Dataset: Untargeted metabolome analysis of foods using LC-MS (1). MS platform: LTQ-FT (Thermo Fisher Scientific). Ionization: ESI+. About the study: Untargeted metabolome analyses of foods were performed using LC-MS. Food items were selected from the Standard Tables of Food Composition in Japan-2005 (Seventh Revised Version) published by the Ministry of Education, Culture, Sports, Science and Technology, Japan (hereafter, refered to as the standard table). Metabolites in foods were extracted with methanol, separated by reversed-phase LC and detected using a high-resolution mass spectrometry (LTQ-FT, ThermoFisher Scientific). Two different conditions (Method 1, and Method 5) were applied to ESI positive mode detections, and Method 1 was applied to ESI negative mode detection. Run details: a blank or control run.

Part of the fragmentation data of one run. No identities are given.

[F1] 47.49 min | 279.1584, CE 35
115.082:4;
123.996:3;
149.081:14;
161.037:9;
167.199:13;
187.147:6;
201.228:3;
202.791:4;
204.015:17;
204.891:100;
216.935:2;
221.147:5;
233.094:2;
237.228:3;
237.975:4;
261.146:22;
261.775:3

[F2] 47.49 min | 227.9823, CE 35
128.082:4;
142.960:6;
184.071:11;
186.898:100;
210.078:10;
211.072:4;
216.043:3

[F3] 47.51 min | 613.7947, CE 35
384.928:21;
435.295:55;
511.339:8;
590.715:82;
595.349:64;
599.762:100

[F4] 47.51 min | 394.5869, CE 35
149.967:9;
150.929:37;
151.809:10;
170.815:12;
178.801:9;
203.137:12;
208.968:21;
243.157:21;
264.212:15;
265.201:16;
274.794:12;
279.772:14;
302.962:14;
319.866:6;
325.364:35;
331.234:41;
339.027:15;
345.066:8;
348.352:35;
348.956:17;
351.412:64;
353.127:82;
354.974:29;
359.364:16;
373.415:30;
374.393:22;
376.225:68;
377.147:100

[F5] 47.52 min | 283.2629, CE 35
93.069:9;
108.916:7;
123.129:2;
133.084:10;
147.120:3;
168.836:5;
173.147:9;
181.148:4;
185.181:4;
191.000:4;
195.246:2;
224.993:4;
227.085:3;
242.001:11;
243.118:3;
246.067:5;
253.291:5;
255.279:8;
265.236:100;
281.284:13

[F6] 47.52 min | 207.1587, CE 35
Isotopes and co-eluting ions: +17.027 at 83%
88.947:6;
106.869:3;
133.011:63;
143.182:2;
145.065:41;
147.022:7;
151.040:100;
179.104:3;
189.131:9;
190.067:2;
194.948:2

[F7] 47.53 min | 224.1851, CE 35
177.989:9;
182.891:78;
193.063:4;
201.046:3;
207.091:100

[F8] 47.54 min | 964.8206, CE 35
833.487:84;
918.035:61;
920.734:100;
928.890:71;
933.178:17;
947.115:84

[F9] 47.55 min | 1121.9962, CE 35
565.911:5;
650.536:5;
657.556:2;
666.377:7;
666.981:2;
758.005:7;
765.551:2;
773.955:3;
778.374:10;
779.381:3;
789.824:5;
858.029:7;
877.789:13;
878.418:16;
879.288:4;
889.653:9;
890.296:11;
989.960:100;
991.171:19;
1029.496:6;
1102.909:5

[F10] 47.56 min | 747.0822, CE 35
502.609:13;
609.282:14;
710.706:6;
724.830:100;
728.111:24

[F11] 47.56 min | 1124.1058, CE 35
464.337:100;
607.093:18;
899.237:69;
1084.389:96

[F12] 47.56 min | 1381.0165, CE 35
771.169:100;
862.217:34

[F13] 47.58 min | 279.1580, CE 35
149.014:3;
166.916:4;
189.120:4;
204.871:100;
229.160:5;
237.973:5;
260.294:4;
261.160:4;
264.779:2

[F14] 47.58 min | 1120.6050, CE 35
990.213:100

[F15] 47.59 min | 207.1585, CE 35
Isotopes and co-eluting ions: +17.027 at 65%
88.933:22;
107.074:5;
113.050:4;
133.047:35;
145.126:29;
151.030:100;
163.195:2;
166.824:7;
189.192:11

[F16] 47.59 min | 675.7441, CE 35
307.702:35;
336.259:32;
499.561:22;
600.570:12;
630.738:96;
657.179:100;
666.327:77;
667.925:56

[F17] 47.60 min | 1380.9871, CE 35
874.524:100

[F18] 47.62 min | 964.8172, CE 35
505.718:22;
728.347:31;
858.237:34;
870.933:84;
892.036:100;
925.481:99;
945.868:87

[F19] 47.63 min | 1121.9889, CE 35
351.045:8;
666.180:10;
777.773:30;
779.035:10;
858.069:26;
878.051:18;
890.244:100;
891.260:12;
953.020:12;
990.156:67;
1121.980:98

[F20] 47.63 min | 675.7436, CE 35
589.998:10;
629.295:39;
629.907:10;
638.367:7;
639.411:24;
652.338:28;
657.168:100;
658.135:18

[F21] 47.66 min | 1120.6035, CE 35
609.338:100;
678.140:21;
777.748:80;
990.374:15;
1107.971:47

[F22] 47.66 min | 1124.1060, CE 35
698.686:39;
885.953:8;
984.513:11;
992.245:100;
1051.204:32;
1055.124:56;
1081.699:11;
1091.552:34

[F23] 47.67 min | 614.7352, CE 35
463.277:15;
486.570:40;
565.882:39;
605.034:100

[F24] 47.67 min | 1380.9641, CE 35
577.404:69;
629.707:100;
1362.643:81

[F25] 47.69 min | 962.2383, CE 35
944.639:100

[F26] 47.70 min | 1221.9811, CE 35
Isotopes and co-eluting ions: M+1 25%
482.224:3;
635.007:6;
654.768:5;
677.939:3;
746.043:8;
755.223:6;
766.162:11;
778.079:9;
786.265:2;
788.444:3;
856.862:3;
876.195:4;
878.128:30;
878.981:8;
890.084:22;
958.281:5;
969.880:4;
978.106:31;
979.257:8;
990.085:76;
990.891:7;
1090.042:100;
1091.145:8;
1108.019:2;
1208.229:9

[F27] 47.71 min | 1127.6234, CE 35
884.728:70;
1046.796:100;
1119.203:40

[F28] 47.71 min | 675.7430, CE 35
371.246:100;
639.013:84

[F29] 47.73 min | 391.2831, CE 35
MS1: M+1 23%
149.058:100;
149.952:31;
166.909:32;
168.043:28;
226.798:10;
258.046:12;
260.959:16;
280.237:25;
303.043:5;
315.314:8;
338.830:5;
343.115:10;
345.925:3;
357.017:3;
374.758:20

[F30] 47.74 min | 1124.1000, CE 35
687.703:42;
725.243:37;
726.482:22;
892.384:74;
992.027:99;
1008.718:100;
1010.245:29;
1086.413:20

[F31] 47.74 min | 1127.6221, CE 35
357.360:43;
1065.498:27;
1104.701:100;
1109.356:40

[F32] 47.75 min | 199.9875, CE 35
158.942:100;
181.911:5

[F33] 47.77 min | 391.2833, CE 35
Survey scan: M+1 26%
121.004:4;
127.859:6;
135.047:4;
148.930:84;
150.006:97;
167.046:65;
167.974:21;
261.085:26;
261.880:19;
279.221:22;
279.931:100;
289.273:8;
293.368:8;
294.319:16;
302.951:16;
314.941:19;
325.284:3;
343.065:7;
346.968:16;
351.077:8;
356.988:12;
359.306:17;
374.008:33

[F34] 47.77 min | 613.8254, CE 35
404.997:66;
511.186:100;
546.616:98;
596.457:38

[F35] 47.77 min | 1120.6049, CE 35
822.319:100;
1102.625:54

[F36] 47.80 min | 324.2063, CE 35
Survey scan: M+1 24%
212.119:4;
268.247:100

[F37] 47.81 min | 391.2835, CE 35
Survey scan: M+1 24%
147.142:9;
148.955:100;
149.954:76;
166.866:38;
168.164:11;
192.829:8;
226.983:9;
231.235:18;
232.173:8;
235.157:25;
239.233:6;
269.196:5;
279.134:50;
279.905:37;
286.256:15;
300.123:5;
305.230:15;
309.081:5;
326.256:4;
329.338:16;
338.943:5;
341.101:13;
346.079:7;
348.818:11;
356.354:7;
357.085:7;
365.052:15;
374.152:24

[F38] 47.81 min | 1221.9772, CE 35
348.869:4;
554.076:3;
562.951:2;
565.230:3;
604.622:3;
646.019:2;
656.066:2;
666.217:3;
746.131:3;
766.518:4;
778.007:3;
779.100:5;
858.088:3;
866.345:3;
866.983:2;
878.472:12;
890.214:17;
978.071:28;
979.142:2;
980.157:5;
990.140:35;
991.467:4;
1069.968:6;
1090.072:100;
1091.073:10;
1175.935:3;
1202.367:3

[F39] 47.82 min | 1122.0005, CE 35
320.030:3;
475.148:12;
478.155:5;
554.391:5;
648.916:4;
678.187:6;
756.065:11;
767.035:2;
778.099:28;
790.176:10;
878.153:27;
879.271:15;
890.248:47;
898.329:7;
970.005:12;
990.111:100;
991.231:33;
1050.348:5;
1105.810:4

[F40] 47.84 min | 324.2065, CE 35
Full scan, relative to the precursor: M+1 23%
212.124:2;
268.158:100

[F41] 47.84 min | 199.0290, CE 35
72.048:5;
78.874:6;
81.074:4;
82.937:10;
96.974:10;
100.064:5;
110.920:14;
120.922:4;
134.895:2;
152.957:4;
157.042:4;
158.016:100;
181.135:29;
187.191:8

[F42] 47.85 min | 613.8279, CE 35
355.763:12;
359.038:21;
437.137:55;
575.665:35;
583.138:20;
594.671:48;
612.313:100

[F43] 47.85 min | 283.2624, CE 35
83.014:2;
94.966:10;
121.002:3;
123.074:7;
128.914:3;
133.083:5;
135.169:2;
155.042:3;
162.865:8;
183.219:6;
185.155:3;
187.086:2;
199.140:11;
223.241:9;
247.258:12;
265.183:100

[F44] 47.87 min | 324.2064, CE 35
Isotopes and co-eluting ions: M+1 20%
212.129:3;
268.246:100

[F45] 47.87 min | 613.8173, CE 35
358.233:14;
360.054:14;
457.208:9;
468.983:5;
501.071:9;
520.039:11;
531.616:5;
534.571:5;
565.654:9;
567.016:12;
568.170:41;
571.988:7;
591.667:43;
595.181:8;
596.188:100

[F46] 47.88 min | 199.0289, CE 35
67.013:6;
70.918:2;
72.088:2;
79.044:4;
93.081:8;
95.131:8;
97.086:26;
98.955:3;
106.934:2;
107.915:2;
109.025:3;
111.034:18;
114.112:10;
121.004:7;
126.046:4;
128.138:12;
129.139:4;
135.120:5;
153.101:4;
157.927:100;
163.163:9;
178.132:2;
181.100:21

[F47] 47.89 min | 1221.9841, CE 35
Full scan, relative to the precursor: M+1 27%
534.321:9;
542.144:3;
644.155:3;
655.458:4;
666.009:9;
678.071:7;
746.122:3;
758.164:8;
778.091:12;
853.974:2;
857.905:9;
866.166:6;
877.979:7;
878.982:6;
890.258:8;
891.400:5;
917.616:2;
957.983:4;
959.179:6;
970.984:2;
978.069:39;
990.111:51;
991.042:4;
1090.021:100;
1090.842:22;
1198.490:9;
1202.984:4

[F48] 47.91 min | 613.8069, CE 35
400.378:41;
501.296:28;
518.037:43;
528.797:47;
544.071:70;
596.026:100;
611.662:88

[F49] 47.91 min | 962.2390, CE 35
685.850:64;
749.085:87;
916.568:100;
924.221:50

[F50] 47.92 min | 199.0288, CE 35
72.089:6;
80.926:9;
83.009:12;
83.963:7;
84.979:5;
95.083:6;
96.951:14;
97.928:3;
100.041:8;
107.059:7;
107.953:2;
109.075:3;
110.891:19;
111.940:3;
113.909:3;
120.989:19;
123.105:2;
125.155:2;
128.073:10;
139.035:4;
157.923:100;
163.120:4;
169.950:2;
170.810:2;
181.018:28

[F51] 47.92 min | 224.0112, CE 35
132.131:2;
182.960:100;
200.862:5;
207.112:42
